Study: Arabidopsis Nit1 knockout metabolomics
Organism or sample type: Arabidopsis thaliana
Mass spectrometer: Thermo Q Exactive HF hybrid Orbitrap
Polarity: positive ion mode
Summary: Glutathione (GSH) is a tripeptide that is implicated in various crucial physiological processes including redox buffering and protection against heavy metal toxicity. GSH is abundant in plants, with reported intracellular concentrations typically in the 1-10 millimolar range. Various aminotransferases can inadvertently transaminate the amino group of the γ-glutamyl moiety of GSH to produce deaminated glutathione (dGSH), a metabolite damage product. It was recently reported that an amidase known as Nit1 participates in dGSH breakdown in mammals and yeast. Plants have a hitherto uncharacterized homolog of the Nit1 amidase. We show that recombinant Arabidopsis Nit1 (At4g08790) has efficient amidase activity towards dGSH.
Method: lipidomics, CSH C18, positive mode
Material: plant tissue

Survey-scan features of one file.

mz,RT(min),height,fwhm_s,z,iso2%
834.6001,5.79,7.1e5,3,1,-
838.6332,5.79,6.5e5,2,1,-
919.5591,5.79,6.0e5,3,1,30
537.3957,5.79,5.9e5,4,1,-
896.6746,5.79,5.5e5,3,1,-
1001.6694,5.79,4.7e5,2,1,-
993.6497,5.79,2.0e6,3,1,25
988.6944,5.79,6.3e5,3,1,-
503.4100,5.82,1.3e6,3,1,-
451.3576,5.82,1.2e6,4,1,-
551.4254,5.82,7.0e5,5,1,-
214.1056,5.82,5.7e5,27,-,-
784.6610,5.85,4.9e6,3,1,16
749.6241,5.85,3.4e6,3,1,17
629.4550,5.85,2.7e6,3,1,13
573.4882,5.85,2.5e6,3,1,7
789.6169,5.85,2.2e6,4,1,16
236.1679,5.85,2.0e6,16,-,-
313.2738,5.85,2.0e6,3,1,-
335.2582,5.85,2.0e6,3,1,-
152.1284,5.85,1.6e6,3,-,-
152.1324,5.85,1.0e6,3,-,-
156.1133,5.85,9.9e5,33,-,-
864.5732,5.85,9.1e5,6,-,-
655.4708,5.85,9.0e5,3,1,-
152.3793,5.85,6.8e5,3,-,-
671.4395,5.85,6.2e5,4,1,-
153.3672,5.85,6.1e5,3,-,-
678.6036,5.85,4.9e5,2,-,-
152.3832,5.85,4.4e5,2,-,-
662.5738,5.86,1.5e6,3,1,17
617.5145,5.86,1.3e6,3,1,-
490.4263,5.86,7.6e5,3,1,-
337.2741,5.86,6.7e5,3,-,-
661.5499,5.86,4.7e5,2,-,-
209.0810,5.86,4.6e5,10,-,-
158.6323,5.86,4.5e5,3,-,-
599.5044,5.87,6.1e5,3,1,-
1165.0088,5.87,9.6e5,3,1,35
753.5492,5.87,5.5e5,3,1,-
748.5938,5.88,6.4e5,3,-,-
163.1330,5.89,1.8e6,95,-,-
165.8605,5.89,2.0e6,3,2,-
607.3911,5.89,9.8e5,2,1,-
166.1113,5.89,9.1e5,3,-,-
723.5090,5.89,8.6e5,3,1,-
664.3921,5.89,5.9e5,2,-,-
1126.0451,5.89,5.5e5,2,1,-
778.5909,5.90,4.6e6,3,1,16
574.5178,5.90,3.9e6,4,1,9
707.4923,5.90,3.4e6,4,-,-
736.5440,5.90,2.0e6,4,1,15
473.3996,5.90,1.9e6,5,1,-
800.6172,5.90,1.3e6,3,1,-
165.8651,5.90,1.2e6,3,-,-
406.7942,5.90,1.1e6,4,2,-
170.1170,5.90,8.8e5,3,-,-
812.5807,5.90,8.1e5,5,1,-
731.4923,5.90,7.8e5,4,1,-
722.5314,5.90,7.4e5,3,-,-
792.6060,5.90,6.7e5,2,-,-
701.4110,5.90,5.8e5,3,1,-
166.1158,5.90,5.3e5,4,-,-
170.1217,5.90,5.2e5,3,-,-
888.5704,5.90,4.7e5,6,-,-
187.6364,5.90,4.6e5,3,-,-
856.6076,5.91,1.2e6,3,1,33
848.5066,5.91,5.1e5,4,1,-
214.1019,5.92,1.2e6,6,-,-
503.4102,5.94,1.0e6,3,1,-
187.0578,5.94,5.6e5,34,-,-
313.2740,5.96,4.3e6,3,1,-
577.5197,5.96,3.4e6,3,1,-
339.2898,5.96,3.2e6,3,1,-
770.5709,5.96,2.8e6,3,1,14
802.6419,5.96,1.9e6,3,1,17
595.5301,5.96,1.3e6,3,-,-
242.1209,5.96,6.7e5,43,-,-
612.5583,5.96,5.9e5,3,1,-
847.5514,5.96,5.1e5,3,1,-
194.8879,5.96,4.8e5,4,-,-
629.5665,5.96,4.8e5,4,1,-
909.5381,5.97,2.0e6,4,1,42
795.5391,5.97,1.2e6,4,1,23
865.5275,5.97,1.1e6,3,1,16
840.6133,5.97,6.1e5,3,1,-
792.5538,5.97,6.0e5,3,1,-
209.0811,5.97,5.5e5,6,-,-
908.5310,5.97,5.2e5,4,-,-
420.8098,5.97,5.1e5,3,2,-
532.4404,5.97,4.6e5,7,1,-
837.5232,5.97,4.5e5,4,1,42
281.1653,5.98,6.8e5,42,-,-
324.2173,5.99,2.3e6,13,-,-
596.5262,5.99,1.9e6,4,1,-
891.5278,5.99,1.3e6,4,1,38
931.5209,5.99,5.6e5,3,1,40
762.6017,5.99,2.1e6,5,1,19
131.1627,5.99,1.4e6,3,-,-
601.4813,6.00,8.3e5,5,1,-
660.5583,6.00,5.3e5,4,-,-
475.4306,6.00,4.7e5,3,1,-
813.6962,6.01,4.7e5,6,1,-
766.6526,6.01,5.6e5,3,1,10
925.5348,6.02,1.7e6,3,1,32
341.3055,6.02,5.0e5,3,1,-
579.5320,6.02,4.7e5,6,1,-
301.1413,6.03,4.5e6,6,1,-
903.5646,6.03,2.5e6,4,1,17
214.1021,6.03,1.2e6,13,-,-
413.2667,6.03,1.1e6,9,1,-
812.6938,6.03,8.2e5,6,-,-
436.3426,6.03,7.6e5,12,-,-
796.6108,6.03,6.8e5,2,-,-
325.2209,6.03,5.1e5,14,-,-
428.3893,6.05,1.2e6,4,1,-
812.5792,6.05,7.2e5,4,1,-
279.1527,6.05,5.3e5,5,-,-
783.6495,6.06,5.5e5,6,-,-
214.0742,6.06,5.3e5,8,-,-
811.6727,6.07,4.5e5,7,-,-
654.6043,6.08,3.2e6,5,1,13
866.6611,6.08,1.9e6,5,1,-
810.5995,6.08,1.8e6,4,1,-
366.2643,6.08,1.4e6,13,-,-
767.6342,6.08,1.3e6,3,1,21
596.5095,6.08,1.0e6,3,1,-
969.6498,6.08,9.1e5,4,1,-
782.6457,6.08,8.8e5,6,-,-
908.2398,6.08,8.8e5,3,-,-
909.2398,6.08,8.2e5,3,-,-
910.2387,6.08,7.8e5,3,1,34
197.1508,6.08,6.3e5,3,-,-
996.7159,6.08,5.5e5,2,1,77
758.5699,6.08,5.2e5,5,1,-
696.6159,6.08,4.9e5,4,-,-
622.5416,6.08,4.8e5,3,-,-
200.0740,6.09,8.4e5,16,-,-
853.6522,6.09,4.7e5,4,1,-
187.0618,6.09,9.9e5,33,-,-
852.6490,6.11,8.7e5,3,-,-
800.6252,6.11,3.6e6,4,1,16
814.6334,6.11,2.1e6,4,1,-
206.0896,6.11,9.2e5,17,-,-
907.5347,6.12,3.1e6,2,1,29
478.3899,6.12,7.7e5,12,1,-
891.5284,6.12,6.7e5,3,-,-
191.0707,6.12,4.8e5,2,-,-
856.6078,6.13,8.9e5,3,1,-
221.3844,6.13,4.4e5,3,-,-
228.1052,6.14,6.4e5,44,-,-
909.2384,6.15,8.4e5,2,-,-
159.0112,6.15,6.6e5,43,-,-
1072.3088,6.15,5.8e5,3,1,106
1008.6804,6.16,6.5e5,6,1,-
981.6526,6.17,2.7e6,8,1,22
615.2464,6.17,5.7e5,3,1,-
878.5221,6.17,4.9e5,6,-,-
223.6323,6.18,3.8e6,6,2,-
223.3888,6.18,3.5e6,6,2,-
223.6393,6.18,2.5e6,6,2,-
994.6650,6.18,1.8e6,7,1,43
834.5313,6.18,5.7e5,4,-,-
953.6012,6.19,5.2e5,5,-,-
886.2243,6.19,4.8e5,2,-,-
980.6478,6.19,3.0e6,8,-,-
304.2126,6.19,7.0e5,6,-,-
861.7726,6.19,4.9e5,3,-,-
223.1302,6.19,4.7e5,5,-,-
893.4611,6.22,2.2e6,4,-,-
720.5538,6.22,2.0e6,6,1,-
839.6599,6.22,8.4e5,4,-,-
684.2037,6.22,2.2e6,4,1,39
751.5510,6.22,7.1e5,4,1,-
568.4283,6.22,4.9e5,4,-,-
522.5980,6.24,3.0e6,4,1,-
748.6609,6.24,2.8e6,8,1,18
838.6581,6.24,1.2e6,4,-,-
915.5256,6.25,3.9e6,3,1,44
870.6219,6.25,1.7e6,4,1,17
552.4330,6.25,1.3e6,6,1,-
688.5728,6.25,6.3e5,3,1,-
840.6552,6.25,5.0e5,3,1,-
667.6428,6.25,4.7e5,2,-,-
842.6712,6.25,4.6e5,2,-,-
584.5258,6.25,4.4e5,3,-,-
939.5490,6.25,3.7e6,5,1,41
746.5710,6.25,1.2e6,3,1,-
896.6739,6.25,8.5e5,3,1,14
448.8409,6.25,7.0e5,3,2,-
666.6401,6.25,6.5e5,3,-,-
782.6452,6.25,6.2e5,2,-,-
748.6153,6.25,4.9e5,3,-,-
543.4930,6.26,7.6e5,5,1,-
203.1795,6.26,5.1e5,4,-,-
407.3678,6.26,4.6e5,4,-,-
749.6240,6.27,3.5e6,4,1,18
760.6988,6.27,1.1e6,5,1,-
826.6773,6.27,6.9e5,4,1,-
214.0743,6.27,5.9e5,33,-,-
